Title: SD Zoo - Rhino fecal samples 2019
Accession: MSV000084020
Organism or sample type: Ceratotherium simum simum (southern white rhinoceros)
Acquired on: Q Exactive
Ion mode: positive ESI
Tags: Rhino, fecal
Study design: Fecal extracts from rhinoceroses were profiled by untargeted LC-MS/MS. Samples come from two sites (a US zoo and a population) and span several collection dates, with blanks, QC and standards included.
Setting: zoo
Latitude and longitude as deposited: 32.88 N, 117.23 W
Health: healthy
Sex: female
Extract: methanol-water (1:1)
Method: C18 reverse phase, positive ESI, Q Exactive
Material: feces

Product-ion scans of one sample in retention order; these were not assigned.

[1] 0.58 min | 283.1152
-----
60.9497 <7>
67.0334 <7>
70.0655 <8>
84.0809 <7>
101.0600 <9>
105.0698 <13>
109.9264 <7>
130.0862 <7>
134.0967 <16>
137.0797 <16>
248.1300 <8>
266.1026 <9>
266.1389 <25>
283.1136 <100>
-----

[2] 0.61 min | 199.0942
-----
55.0548 <14>
70.0657 <27>
83.0492 <14>
99.0919 <24>
100.0757 <57>
101.0600 <27>
124.0758 <17>
136.0753 <21>
138.0916 <26>
140.0711 <19>
152.0700 <17>
154.0868 <35>
176.9796 <25>
180.0302 <18>
181.1343 <16>
182.0814 <46>
196.9326 <21>
199.0937 <100>
-----

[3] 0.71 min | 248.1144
-----
86.0968 <8>
105.9783 <8>
149.0265 <6>
230.1045 <14>
233.7601 <6>
239.8469 <7>
248.1134 <100>
-----

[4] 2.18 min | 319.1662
-----
100.0077 <5>
158.0684 <5>
219.1139 <24>
232.9057 <6>
258.1682 <6>
301.1319 <5>
319.1656 <100>
-----

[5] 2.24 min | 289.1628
-----
90.9768 <43>
170.0963 <14>
216.1026 <19>
220.9345 <8>
230.1400 <9>
272.0926 <12>
289.1620 <100>
-----

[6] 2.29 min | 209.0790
-----
65.0805 <6>
117.1010 <7>
121.1014 <6>
149.0603 <9>
149.0963 <9>
186.9652 <11>
209.0787 <100>
-----

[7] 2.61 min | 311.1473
-----
72.0431 <7>
84.0811 <11>
102.0916 <7>
107.0491 <14>
126.0920 <9>
162.1129 <13>
168.1034 <7>
301.7377 <7>
311.1466 <100>
-----

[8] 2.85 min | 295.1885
-----
80.9120 <4>
83.0053 <4>
98.1149 <4>
110.8825 <5>
176.7820 <5>
237.1098 <8>
267.1032 <5>
277.0872 <7>
295.1885 <100>
-----

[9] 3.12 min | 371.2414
-----
54.0140 <7>
78.8780 <8>
119.9092 <8>
238.7358 <8>
241.1406 <12>
358.3531 <9>
371.2412 <100>
-----

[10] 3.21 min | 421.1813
-----
189.1114 <5>
233.0764 <100>
234.0805 <5>
251.0866 <6>
377.1458 <3>
383.1652 <23>
401.1767 <13>
-----

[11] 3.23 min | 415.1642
-----
227.0592 <27>
245.0700 <100>
246.0746 <4>
263.0806 <53>
264.0844 <3>
415.1639 <33>
-----

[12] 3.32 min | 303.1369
-----
111.0443 <6>
129.0547 <4>
138.0914 <4>
149.0602 <3>
164.0708 <5>
214.1230 <3>
229.1341 <19>
230.1180 <5>
239.1068 <6>
257.1289 <100>
258.1115 <31>
258.1322 <4>
285.1240 <9>
286.1088 <5>
303.1345 <15>
-----

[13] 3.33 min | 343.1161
-----
54.0824 <4>
100.0758 <5>
246.2426 <5>
281.1269 <11>
306.1713 <7>
325.1176 <23>
343.1166 <100>
-----

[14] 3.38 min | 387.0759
-----
84.0601 <25>
325.0755 <52>
343.0870 <43>
369.0654 <100>
387.0752 <86>
-----

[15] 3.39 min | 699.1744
-----
249.0446 <11>
299.0948 <3>
307.0596 <3>
325.0756 <39>
326.0803 <3>
343.0479 <5>
343.0862 <48>
361.1738 <14>
369.0653 <81>
370.0694 <9>
387.0755 <100>
388.0792 <15>
410.0920 <3>
436.8521 <3>
-----

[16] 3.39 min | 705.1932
-----
87.8729 <3>
92.1133 <3>
197.1078 <3>
259.8668 <4>
267.1020 <5>
331.0930 <12>
346.1350 <4>
357.0696 <5>
375.0344 <6>
375.0818 <100>
376.0847 <11>
483.0129 <4>
-----

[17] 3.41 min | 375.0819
-----
54.0057 <4>
62.8901 <4>
121.0148 <5>
169.0985 <5>
331.0930 <26>
343.1526 <7>
357.0701 <14>
375.0818 <100>
-----

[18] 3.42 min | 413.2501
-----
84.0488 <5>
123.0417 <11>
139.1380 <6>
195.1010 <7>
209.0787 <9>
240.8469 <7>
391.1727 <6>
395.2399 <12>
413.2533 <100>
-----

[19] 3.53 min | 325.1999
-----
74.0208 <5>
81.0704 <11>
95.0853 <7>
109.0648 <7>
121.1021 <7>
125.0963 <7>
173.0961 <7>
183.0633 <7>
193.0839 <10>
193.2007 <5>
289.1795 <11>
307.1904 <8>
325.1993 <100>
-----

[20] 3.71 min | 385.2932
-----
123.0419 <5>
137.0579 <3>
197.0781 <3>
336.7131 <3>
385.2934 <100>
-----

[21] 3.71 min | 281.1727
-----
63.9260 <4>
67.9817 <3>
133.1010 <8>
207.1022 <7>
217.0505 <4>
223.0946 <5>
241.0749 <23>
259.0854 <36>
263.0705 <26>
264.0778 <4>
265.1516 <4>
277.0972 <21>
281.1727 <100>
-----

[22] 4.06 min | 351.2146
-----
81.0703 <4>
87.1151 <3>
192.1511 <3>
351.2143 <100>
-----

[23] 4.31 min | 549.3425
-----
123.0420 <4>
227.1541 <4>
299.1758 <44>
300.1833 <100>
301.1870 <7>
424.2597 <7>
425.2685 <9>
549.3417 <16>
-----

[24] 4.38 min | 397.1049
-----
67.0575 <22>
80.8901 <27>
81.0698 <30>
103.9925 <27>
109.9141 <25>
110.9933 <25>
123.0415 <39>
165.8802 <29>
209.0782 <94>
231.2383 <28>
237.1092 <41>
265.1022 <31>
267.7595 <27>
301.8928 <29>
397.1049 <100>
-----

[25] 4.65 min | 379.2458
-----
56.9530 <2>
65.0413 <2>
313.1216 <2>
379.2474 <100>
-----

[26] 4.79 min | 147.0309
-----
97.0077 <4>
122.0193 <6>
123.9644 <11>
124.0150 <100>
142.0256 <14>
147.0310 <5>
-----

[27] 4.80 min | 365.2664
-----
50.9130 <4>
73.0518 <5>
73.8946 <5>
283.9883 <5>
314.9590 <6>
365.2672 <100>
-----

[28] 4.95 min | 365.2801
-----
95.0862 <9>
126.0528 <80>
161.1049 <8>
238.7540 <10>
240.2316 <61>
247.0925 <9>
262.2139 <56>
275.7903 <8>
307.2725 <100>
-----

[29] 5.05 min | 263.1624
-----
64.9780 <15>
147.1162 <7>
263.1623 <100>
-----

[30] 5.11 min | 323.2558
-----
97.0269 <5>
181.8858 <6>
209.0777 <7>
235.1312 <12>
323.2558 <100>
-----

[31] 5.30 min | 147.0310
-----
97.0078 <5>
122.0194 <6>
123.9646 <14>
124.0151 <100>
142.0257 <13>
147.0312 <4>
-----

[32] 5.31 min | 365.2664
-----
51.0749 <4>
89.1077 <4>
138.9490 <5>
146.1325 <5>
263.8527 <6>
365.2676 <100>
-----

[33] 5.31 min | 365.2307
-----
209.8746 <6>
257.1959 <6>
265.0819 <6>
365.2292 <100>
-----

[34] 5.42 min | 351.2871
-----
123.0416 <10>
237.1086 <4>
289.9943 <4>
293.1363 <10>
351.2871 <100>
-----

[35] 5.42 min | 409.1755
-----
51.9573 <5>
64.9364 <6>
88.1093 <6>
90.0079 <7>
123.0416 <10>
138.8318 <9>
217.9521 <7>
248.1706 <7>
409.1756 <100>
-----

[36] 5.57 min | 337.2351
-----
75.9928 <6>
123.0421 <10>
279.1203 <13>
319.2285 <10>
337.2353 <100>
-----

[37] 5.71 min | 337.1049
-----
64.0528 <2>
64.9778 <4>
279.1568 <3>
300.3496 <3>
333.0865 <3>
337.1042 <100>
-----

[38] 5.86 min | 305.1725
-----
81.0700 <4>
167.1071 <4>
267.0167 <4>
305.1733 <100>
-----

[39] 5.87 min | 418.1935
-----
55.0416 <5>
56.9655 <9>
60.9078 <5>
64.0712 <6>
188.9749 <10>
281.1802 <8>
292.0258 <7>
295.1941 <17>
299.1891 <46>
313.2050 <8>
317.2003 <13>
377.1675 <53>
378.1718 <9>
382.0979 <9>
395.1779 <100>
396.1812 <11>
413.1904 <11>
-----

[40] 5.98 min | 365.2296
-----
52.0118 <4>
91.8636 <5>
104.0348 <5>
125.0191 <6>
129.0890 <5>
147.9830 <5>
195.0988 <6>
365.2304 <100>
-----

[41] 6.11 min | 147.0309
-----
64.9277 <5>
97.0078 <4>
105.9540 <3>
119.0854 <3>
122.0194 <6>
123.9645 <28>
124.0150 <100>
142.0256 <13>
147.0310 <4>
-----

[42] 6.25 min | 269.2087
-----
123.0418 <11>
123.0802 <8>
180.1378 <7>
181.0835 <15>
269.2095 <100>
-----

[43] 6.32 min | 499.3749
-----
60.0332 <5>
107.9463 <6>
123.0417 <17>
198.9740 <17>
499.3788 <100>
-----

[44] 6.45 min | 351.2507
-----
59.9406 <3>
75.9940 <3>
123.0418 <10>
137.0570 <4>
179.0682 <6>
237.1100 <6>
248.8325 <3>
293.1353 <9>
351.2509 <100>
-----

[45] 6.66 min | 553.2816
-----
82.0187 <6>
123.0419 <7>
137.0568 <7>
158.1576 <7>
273.1168 <6>
496.3721 <7>
523.2686 <12>
553.2827 <100>
-----

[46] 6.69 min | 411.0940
-----
62.9569 <5>
123.0418 <9>
134.1415 <5>
149.0963 <7>
223.0947 <8>
239.0912 <5>
411.0951 <100>
-----

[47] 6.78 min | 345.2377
-----
73.0300 <4>
76.0395 <16>
81.0704 <6>
95.0861 <4>
123.0418 <13>
137.0570 <7>
197.0780 <8>
247.0134 <4>
250.2942 <5>
286.0149 <5>
345.2383 <100>
-----

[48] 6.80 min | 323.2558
-----
123.0415 <21>
177.0884 <12>
191.0672 <13>
193.0827 <17>
209.0778 <22>
235.1305 <26>
265.1049 <47>
323.2539 <100>
-----

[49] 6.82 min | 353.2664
-----
73.9343 <4>
91.8701 <8>
94.9947 <4>
101.9440 <4>
123.0419 <9>
128.9048 <4>
161.8694 <5>
179.0683 <5>
181.0824 <5>
209.0790 <5>
230.1396 <8>
237.1095 <7>
261.2251 <5>
295.1518 <5>
353.2661 <100>
-----

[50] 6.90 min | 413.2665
-----
55.9621 <5>
90.9755 <5>
123.0418 <12>
135.9140 <5>
161.1319 <6>
209.0784 <10>
221.8828 <6>
271.2061 <14>
345.2377 <100>
346.2433 <10>
413.2621 <12>
-----

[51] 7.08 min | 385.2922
-----
123.0420 <11>
137.0576 <4>
137.1180 <2>
170.9999 <2>
181.0830 <6>
197.0786 <4>
237.1101 <4>
385.2931 <100>
-----
